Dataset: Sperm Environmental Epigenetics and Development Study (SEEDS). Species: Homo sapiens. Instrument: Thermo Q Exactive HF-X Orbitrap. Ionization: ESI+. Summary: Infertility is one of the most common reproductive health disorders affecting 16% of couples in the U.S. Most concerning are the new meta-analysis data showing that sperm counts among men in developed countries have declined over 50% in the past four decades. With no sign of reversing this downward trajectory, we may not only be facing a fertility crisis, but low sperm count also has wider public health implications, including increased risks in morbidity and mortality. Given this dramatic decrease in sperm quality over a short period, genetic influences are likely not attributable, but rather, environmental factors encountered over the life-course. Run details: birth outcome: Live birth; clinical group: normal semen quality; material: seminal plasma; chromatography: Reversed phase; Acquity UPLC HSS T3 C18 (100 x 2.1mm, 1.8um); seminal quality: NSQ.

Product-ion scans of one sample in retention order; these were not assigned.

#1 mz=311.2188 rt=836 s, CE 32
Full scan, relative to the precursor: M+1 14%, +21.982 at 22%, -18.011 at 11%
73.0468 10
80.9479 26
84.9596 30
96.9371 10
107.0518 10
208.8853 18
218.8687 18
225.0457 23
284.8849 14
293.2125 25
296.9170 19
311.2209 1000

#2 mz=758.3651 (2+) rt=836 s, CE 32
405.8693 161
435.9215 136
437.9194 146
439.9153 371
453.9265 104
584.8975 141
594.9006 100
596.8949 426
597.8996 135
598.8912 1000
599.8941 403
600.8906 100
612.8878 127
613.9010 118
755.8586 117
759.8685 100
917.8497 164
918.8248 123

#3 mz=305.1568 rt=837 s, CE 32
51.9401 59
67.9348 112
102.9472 39
201.8641 147
202.8736 333
203.8776 87
216.8879 47
218.8689 443
219.8755 151
220.8841 534
221.8841 47
230.8670 48
234.9004 91
242.9033 50
258.8383 45
276.8502 71
290.9610 145
305.1562 1000

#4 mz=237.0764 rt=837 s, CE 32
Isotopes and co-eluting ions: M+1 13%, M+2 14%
51.9401 84
73.0464 158
80.9476 92
84.9596 109
99.0800 164
107.0508 77
165.9494 69
179.9181 97
179.9680 110
195.9121 111
196.9177 122
205.9878 121
208.0678 114
223.0600 81
223.9419 88
224.0642 1000
224.9602 194

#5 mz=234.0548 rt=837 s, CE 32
55.9350 211
72.9375 282
80.9479 136
84.9599 474
90.9481 237
100.9903 116
102.9475 207
142.9810 208
145.0491 869
156.0427 169
160.9872 135
165.9945 152
173.0483 304
174.0517 795
192.0615 124
202.0470 1000
206.9305 141
220.0284 218

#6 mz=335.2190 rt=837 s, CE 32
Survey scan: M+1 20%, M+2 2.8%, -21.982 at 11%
109.0378 6
256.8609 7
299.1989 11
303.1410 14
317.2085 17
335.2168 1000

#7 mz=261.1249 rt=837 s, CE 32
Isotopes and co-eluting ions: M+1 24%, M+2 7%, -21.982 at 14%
84.9593 14
135.0131 28
153.0229 20
169.9268 8
186.9331 8
201.0431 15
204.9369 8
205.0833 9
214.9186 9
214.9617 12
218.8687 10
220.8815 10
228.9378 8
232.8789 9
232.9783 8
233.1061 13
247.0518 13
261.1282 1000

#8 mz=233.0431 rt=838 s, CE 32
56.9652 54
84.9597 194
99.0803 99
100.9913 105
155.0379 252
173.0485 795
183.0333 65
186.9983 53
189.0163 86
191.0590 142
201.0450 1000
205.0106 102
219.0273 186
219.0599 82

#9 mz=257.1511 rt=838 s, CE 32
76.0520 148
80.9481 396
84.9598 827
95.0854 151
169.9249 165
187.9340 182
196.9565 215
197.9192 155
197.9571 309
200.9270 188
210.9415 169
216.9156 136
224.9160 250
242.9318 1000
242.9934 170

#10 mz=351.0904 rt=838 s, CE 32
80.9479 78
84.9597 111
139.0166 74
202.8735 382
203.8773 93
218.8674 463
220.8833 437
234.9014 88
258.8665 66
272.9830 105
274.9792 125
302.8055 68
304.9420 421
322.9565 537
333.1839 67
336.9363 82
337.1317 182
351.0913 1000

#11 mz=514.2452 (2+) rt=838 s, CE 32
80.9474 329
85.0287 421
108.3169 199
127.0394 401
162.0755 1000
201.7599 204
286.0646 233
447.1355 420
583.9135 218

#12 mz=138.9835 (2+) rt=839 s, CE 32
93.8637 1000

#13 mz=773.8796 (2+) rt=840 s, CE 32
307.8029 75
405.8747 132
435.9235 135
439.9122 392
453.9217 112
467.9206 77
584.9099 285
596.9011 170
598.8915 1000
599.8911 314
600.8895 97
612.8916 142
743.8806 107
757.8669 363
758.8726 165
916.8469 334
917.8442 172
918.8420 103

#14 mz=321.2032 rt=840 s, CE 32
84.9596 231
199.0551 159
206.8882 223
211.1039 301
220.8757 275
221.8764 164
222.8828 467
229.1113 1000
233.0727 183
247.1219 863
261.1392 232
288.7349 187
306.9385 390

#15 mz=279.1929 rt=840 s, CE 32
71.0859 44
84.9599 57
149.0235 1000
167.0342 54
217.0029 55
235.0128 53
265.0259 45
279.1924 387

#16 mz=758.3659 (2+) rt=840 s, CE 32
405.8730 140
435.9234 118
437.9169 108
439.9158 342
453.9255 122
584.9072 100
594.8947 95
596.8955 420
597.8942 98
598.8907 1000
599.8923 412
600.8901 103
612.8882 133
755.8696 115
759.8665 94
916.8299 124
917.8506 138
918.8312 131

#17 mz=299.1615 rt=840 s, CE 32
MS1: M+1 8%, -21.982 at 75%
61.0782 37
67.0839 42
84.9588 46
204.9181 35
235.0675 48
253.8515 41
255.8617 88
271.8595 48
281.1922 57
283.0458 66
285.0286 104
285.8617 60
299.1653 1000

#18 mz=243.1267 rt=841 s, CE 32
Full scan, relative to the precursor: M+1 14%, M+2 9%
56.9652 89
84.9595 44
196.9685 44
211.1011 186
220.8853 74
229.1124 1000

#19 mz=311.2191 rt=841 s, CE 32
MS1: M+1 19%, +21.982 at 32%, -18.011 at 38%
80.9477 32
82.9445 17
84.9595 29
91.0580 12
95.0855 11
206.8678 13
218.8673 15
220.8825 22
225.0441 22
232.8435 13
236.8795 14
241.0443 13
244.1322 10
264.8833 12
274.9609 10
284.8808 12
296.9061 14
311.2195 1000

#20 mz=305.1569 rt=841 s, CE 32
51.9400 85
67.9351 112
201.8645 169
202.8738 383
202.9157 41
203.8815 156
216.8890 72
218.8687 531
219.8751 162
220.8836 653
221.8825 64
230.8661 69
234.8984 97
242.9024 99
273.1356 49
276.8506 96
290.9620 136
305.1571 1000

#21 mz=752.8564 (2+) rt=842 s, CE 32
279.8123 110
303.8054 136
309.8169 127
379.7274 109
405.8723 112
439.9130 616
453.9173 154
596.8894 117
598.8937 1000
599.8922 295
711.8322 127

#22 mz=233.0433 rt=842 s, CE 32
84.9597 217
99.0801 111
100.9910 86
155.0379 301
171.0063 43
173.0486 817
175.0007 46
183.0325 69
187.0013 45
189.0157 79
191.0586 162
201.0448 1000
205.0100 115
219.0265 232
219.0596 88

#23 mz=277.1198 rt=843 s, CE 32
57.0702 93
72.9374 97
84.9598 117
179.1068 145
190.8738 75
191.8810 49
206.8689 62
208.8831 219
209.8914 42
230.9178 51
235.1691 1000
236.8790 53
248.8548 46
248.9291 45
262.9268 70
277.1180 503

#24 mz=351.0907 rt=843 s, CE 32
80.9486 57
84.9597 48
201.8648 65
202.8736 332
203.8793 61
218.8665 323
219.8721 52
220.8849 260
258.8622 51
272.9850 50
274.9835 102
304.9435 297
319.2259 54
322.9577 415
336.9492 50
337.1382 58
340.9557 53
351.0906 1000

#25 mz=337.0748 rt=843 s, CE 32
80.9479 21
139.0733 21
190.8717 18
202.8745 68
208.8831 52
209.1132 33
218.8682 126
219.8793 16
220.8833 68
234.8972 21
236.8815 17
258.8618 37
290.9630 50
304.9492 16
308.9016 48
308.9715 50
322.9167 35
337.0760 1000

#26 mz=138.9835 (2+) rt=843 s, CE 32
54.4286 1000

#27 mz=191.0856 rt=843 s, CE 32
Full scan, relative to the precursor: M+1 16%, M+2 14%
83.9297 6
126.9262 34
127.9563 12
135.1179 10
144.9363 16
145.9666 24
163.0280 5
163.9770 8
165.0713 6
189.0695 12
191.0856 1000

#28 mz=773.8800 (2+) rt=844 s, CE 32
405.8734 103
435.9279 101
439.9161 375
440.9211 89
453.9237 143
584.9098 218
594.8931 101
596.8981 123
598.8911 1000
599.8969 243
612.9012 152
743.8779 133
755.8703 81
757.8707 350
758.8463 175
771.8540 123
916.8481 301
917.8588 201

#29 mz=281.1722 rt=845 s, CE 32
80.9494 36
165.0937 88
179.8815 31
180.8896 51
208.8852 63
249.1927 36
281.1697 1000

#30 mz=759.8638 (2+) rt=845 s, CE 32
291.8061 61
307.8039 65
397.9053 80
405.8761 117
435.9167 98
437.9238 59
439.9147 363
440.9167 76
453.9278 109
584.9108 105
596.9017 150
597.9090 81
598.8912 1000
599.8906 312
600.8954 106
612.8849 87
757.8657 234
920.8423 97

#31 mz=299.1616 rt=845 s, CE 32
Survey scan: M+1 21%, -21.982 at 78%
84.9607 70
253.8535 69
255.8661 61
269.8852 47
270.8164 63
271.8642 64
272.8554 59
283.0505 71
285.0340 142
285.8638 74
299.1599 1000

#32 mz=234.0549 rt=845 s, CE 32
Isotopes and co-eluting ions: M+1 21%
55.9345 198
71.9298 198
72.9371 319
84.9599 365
90.9475 278
102.9490 231
132.9582 256
140.8920 139
144.9586 179
145.0492 1000
156.0424 268
158.9763 170
173.0480 309
174.0514 645
192.0632 135
202.0483 1000
206.9277 136
220.0261 228

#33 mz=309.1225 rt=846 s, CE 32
72.9368 400
80.9480 485
82.9448 156
84.9376 120
84.9599 154
190.8723 424
191.8797 200
206.8688 334
207.8731 138
208.8841 1000
218.8698 242
220.8878 162
224.8773 272
236.8782 309
252.8745 131
262.8919 564
294.9603 320
309.1253 896

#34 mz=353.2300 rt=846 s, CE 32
80.9475 83
353.2267 1000

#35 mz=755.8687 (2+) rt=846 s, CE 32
371.4494 318
435.9315 363
439.9138 1000
596.8982 563
598.8883 689
600.8900 347
755.8755 463
757.8673 494

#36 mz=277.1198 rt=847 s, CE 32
57.0701 125
72.9374 122
84.9599 141
179.1077 159
190.8741 90
191.8799 62
206.8670 54
207.8770 49
208.8839 227
230.9197 58
235.1693 1000
235.2243 43
236.8794 51
248.8554 45
248.9299 84
262.9277 73

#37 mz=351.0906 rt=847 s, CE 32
80.9479 49
139.0147 39
201.8644 65
202.8730 358
203.8780 78
218.8685 300
219.8687 42
220.8847 305
230.8693 83
274.9793 94
304.9414 355
322.9565 452
336.9371 65
340.9593 45
351.0904 1000

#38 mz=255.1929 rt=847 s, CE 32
80.9481 129
84.9597 1000
139.0718 137
146.9788 120
164.9884 245
168.9255 100
183.0000 107
190.9665 142
195.0000 275
196.9206 81
196.9569 174
208.9794 423
213.0100 495
222.9944 551
226.9835 300
231.0215 101
240.9397 98
241.0057 397

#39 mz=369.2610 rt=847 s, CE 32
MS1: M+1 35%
80.9474 380
109.1020 241
135.1160 210
161.1314 232
213.0974 216
245.0488 1000
337.2209 231
355.2188 338
369.2597 634

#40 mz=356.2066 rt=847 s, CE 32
80.9474 66
86.0964 188
134.1172 71
162.1135 84
165.0915 72
167.0323 69
356.2048 1000

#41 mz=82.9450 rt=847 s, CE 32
55.0546 1000
56.0497 639

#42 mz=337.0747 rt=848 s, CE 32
195.0995 1000
202.8745 121
208.8838 78
209.1150 97
218.8672 264
220.8837 172
290.9612 106
308.8966 53
308.9703 109
322.9091 55

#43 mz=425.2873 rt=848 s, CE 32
50.7802 464
80.9479 1000
318.9098 535

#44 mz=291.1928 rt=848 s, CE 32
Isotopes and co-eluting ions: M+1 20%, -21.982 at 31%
102.9482 18
176.0800 31
190.8735 13
202.8749 18
208.8829 36
218.8677 99
219.8718 29
220.8834 46
249.1852 65
259.1183 18
262.8267 17
263.8243 27
276.9460 28
291.1963 1000

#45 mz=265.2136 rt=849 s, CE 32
72.9373 330
84.9595 603
96.9378 234
144.9582 287
146.9745 570
176.8983 237
202.9864 988
206.8689 361
208.8847 508
218.9166 347
220.9488 261
220.9940 1000
227.9525 939
232.9362 307
232.9966 354
236.9546 343
237.9107 390
251.0063 558

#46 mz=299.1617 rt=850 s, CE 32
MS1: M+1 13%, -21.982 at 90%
63.9627 58
84.9599 107
122.1302 62
150.0216 58
253.8478 100
255.8602 102
270.8229 92
271.1162 56
281.0536 94
281.2474 60
282.2767 140
283.0428 102
285.0306 107
285.8634 114
299.1576 1000

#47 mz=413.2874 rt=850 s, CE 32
80.9475 198
171.0061 197
189.0157 235
301.1417 1000
367.0628 149
381.2930 200

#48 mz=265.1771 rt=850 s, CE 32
72.9370 339
84.9593 706
96.9374 560
104.9646 242
114.9468 249
146.9738 600
202.9843 700
203.8776 305
206.8679 565
208.8812 457
218.8680 256
218.9132 261
220.9469 333
220.9957 956
227.9522 1000
232.9941 572
234.9608 368
236.9571 446

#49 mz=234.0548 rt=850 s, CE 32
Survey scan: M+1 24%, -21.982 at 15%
55.9346 198
71.9296 103
72.9372 275
80.9477 98
84.9600 201
102.9474 133
132.9577 128
145.0501 1000
145.9669 129
156.0406 162
158.9728 165
172.9907 170
173.0500 236
174.0523 507
192.0637 122
202.0477 833
219.9752 110
220.0272 187

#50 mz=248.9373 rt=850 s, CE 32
133.0653 44
150.0679 75
161.0962 1000
176.1199 111
188.9690 53
202.8961 72
220.9062 93

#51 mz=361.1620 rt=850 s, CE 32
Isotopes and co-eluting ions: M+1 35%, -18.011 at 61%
80.9481 204
119.0852 1000
120.0893 190
212.9386 206

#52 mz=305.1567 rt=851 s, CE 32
51.9399 75
67.9351 115
84.9371 51
84.9591 76
102.9474 47
201.8666 144
202.8733 351
203.8777 118
216.8877 70
218.8686 464
219.8736 154
220.8840 535
234.9018 94
242.9062 40
258.8422 46
276.8504 85
290.9607 109
305.1556 1000

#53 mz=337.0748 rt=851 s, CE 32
80.9481 19
190.8737 24
195.0992 25
202.8732 100
208.8827 34
209.1166 25
216.8913 20
218.8679 172
219.8762 35
220.8825 95
230.8672 30
234.9016 26
290.9598 57
308.8937 27
308.9673 64
322.9227 57
323.1164 25
337.0757 1000

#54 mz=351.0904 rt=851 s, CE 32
80.9479 41
84.9377 74
84.9589 51
201.8662 55
202.8739 277
203.8793 47
218.8681 287
219.8738 57
220.8838 285
230.8685 53
263.0591 117
272.9824 50
274.9785 64
286.9277 50
304.9455 255
322.9551 366
336.9361 53
351.0899 1000

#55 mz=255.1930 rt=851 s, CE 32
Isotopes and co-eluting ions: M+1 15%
80.9479 18
84.9597 120
139.0730 14
146.9790 15
164.9894 28
168.9249 12
183.0001 13
190.9689 16
194.9993 36
196.9191 11
196.9573 24
208.9784 42
213.0107 59
222.9938 59
226.9835 35
240.9393 16
241.0046 48
255.1933 1000

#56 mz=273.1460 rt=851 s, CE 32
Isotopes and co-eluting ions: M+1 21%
67.9349 52
81.0310 59
185.0573 1000
201.8644 49
202.8736 80
203.0684 62
212.9724 42
218.8679 131
219.8750 73
220.8837 176

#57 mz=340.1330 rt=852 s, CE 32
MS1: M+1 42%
80.9473 311
100.1119 1000
203.8747 576
221.8847 447
278.1636 344
279.0676 386
305.9442 437
308.1046 492
311.9288 393
323.9539 488
326.1138 639

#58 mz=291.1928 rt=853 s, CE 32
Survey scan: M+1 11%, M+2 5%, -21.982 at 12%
55.9345 18
84.9600 33
149.9630 18
176.0822 41
190.8745 16
193.1232 23
201.8667 17
202.8739 26
208.8841 33
218.8663 159
219.8710 49
220.8848 70
224.8821 16
249.1869 95
259.1124 21
263.8292 18
276.9420 38
291.1968 1000

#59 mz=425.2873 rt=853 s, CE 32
57.0457 387
80.9476 829
94.6355 333
425.2832 1000

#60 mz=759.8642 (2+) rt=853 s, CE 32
291.8067 73
307.8036 62
397.9085 88
405.8703 120
435.9203 83
439.9154 435
440.9167 104
453.9275 135
538.8638 66
584.8989 98
596.8964 77
598.8906 1000
599.8933 356
600.8950 150
612.8894 104
757.8647 251
759.8611 70
920.8389 120

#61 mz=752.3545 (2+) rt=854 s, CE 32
170.3939 89
184.5452 83
297.8121 108
377.8772 101
397.9085 120
435.9337 111
439.9132 665
440.9173 130
584.8951 184
596.9002 202
597.9069 139
598.8832 1000
599.8946 363
811.7584 109

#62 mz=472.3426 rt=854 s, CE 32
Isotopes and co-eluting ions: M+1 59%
54.8832 572
57.2230 512
80.9477 744
85.0283 1000
89.6392 698
472.3474 795

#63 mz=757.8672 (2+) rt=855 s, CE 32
291.8043 137
405.8730 160
435.9235 127
437.9200 123
439.9150 375
453.9292 135
584.9088 184
594.9019 227
596.9048 328
598.8929 1000
599.8947 295
612.9056 263
743.8816 116
755.8677 131
757.8641 634
771.8687 139
916.8501 330
917.8204 153

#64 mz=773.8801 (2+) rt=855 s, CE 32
405.8749 122
435.9239 123
437.9158 113
439.9166 461
453.9210 107
582.8865 96
584.9100 231
594.8932 138
596.8929 210
598.8909 1000
599.8853 220
612.8926 168
755.8701 102
757.8573 364
758.8609 129
771.8702 121
916.8456 342
917.8259 142

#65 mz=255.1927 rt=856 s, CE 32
80.9481 163
84.9597 1000
139.0735 175
164.9882 256
168.9243 98
182.9989 151
186.9348 95
190.9684 119
194.9989 259
196.9563 219
208.9785 391
213.0103 514
222.9944 600
226.9813 284
227.0275 100
231.0217 112
240.9396 128
241.0045 504

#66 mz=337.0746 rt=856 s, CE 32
181.0836 1000
190.8728 171
195.0997 917
202.8714 655
208.8837 229
218.8674 859
220.8835 626
290.9620 429
308.8970 207
308.9725 298
322.9193 224

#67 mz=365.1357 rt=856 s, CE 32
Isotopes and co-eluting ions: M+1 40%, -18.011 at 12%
80.9477 61
202.8724 68
216.1499 21
218.8685 168
219.8717 29
220.8844 71
230.8672 32
318.9207 56
336.9323 256
337.9300 39
365.1340 1000

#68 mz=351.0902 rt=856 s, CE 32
67.9354 35
80.9479 52
84.9378 39
200.8571 31
201.8668 50
202.8737 249
216.8905 45
218.8678 277
219.8703 32
220.8840 292
234.8985 48
274.9800 85
304.9421 286
319.2024 42
322.9577 359
351.0920 1000

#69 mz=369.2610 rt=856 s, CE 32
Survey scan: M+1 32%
51.9791 14
80.9480 34
82.9449 19
84.0270 15
113.9454 14
147.1172 28
213.0952 22
231.0309 30
245.0498 31
281.0614 19
337.2048 77
355.2206 56
369.2626 1000

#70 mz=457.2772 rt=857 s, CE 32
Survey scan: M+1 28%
191.8446 40
203.8824 46
204.8831 59
270.9144 39
412.8558 47
449.9616 40
457.2785 1000

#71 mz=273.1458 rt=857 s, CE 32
51.9406 198
67.9350 301
84.9376 95
84.9598 162
184.9422 97
185.0574 334
201.8653 357
202.8741 399
202.9107 118
203.8789 318
212.9723 256
217.8613 107
218.8681 742
219.8752 411
220.8839 1000
221.8864 123
234.8992 113
258.9050 93

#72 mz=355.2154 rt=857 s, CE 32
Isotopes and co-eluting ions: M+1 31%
80.9483 853
154.0839 420
285.0129 402
309.1789 438
337.2041 1000

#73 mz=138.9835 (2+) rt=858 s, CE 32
168.4817 1000

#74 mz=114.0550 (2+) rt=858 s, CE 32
51.9405 98
55.0183 154
68.0496 399
69.0704 451
72.0443 133
72.0806 124
79.0542 488
80.5496 67
82.0289 1000
86.0602 241
86.0714 455
86.0965 106
96.0444 151
96.0810 477
97.0659 183
175.6625 67
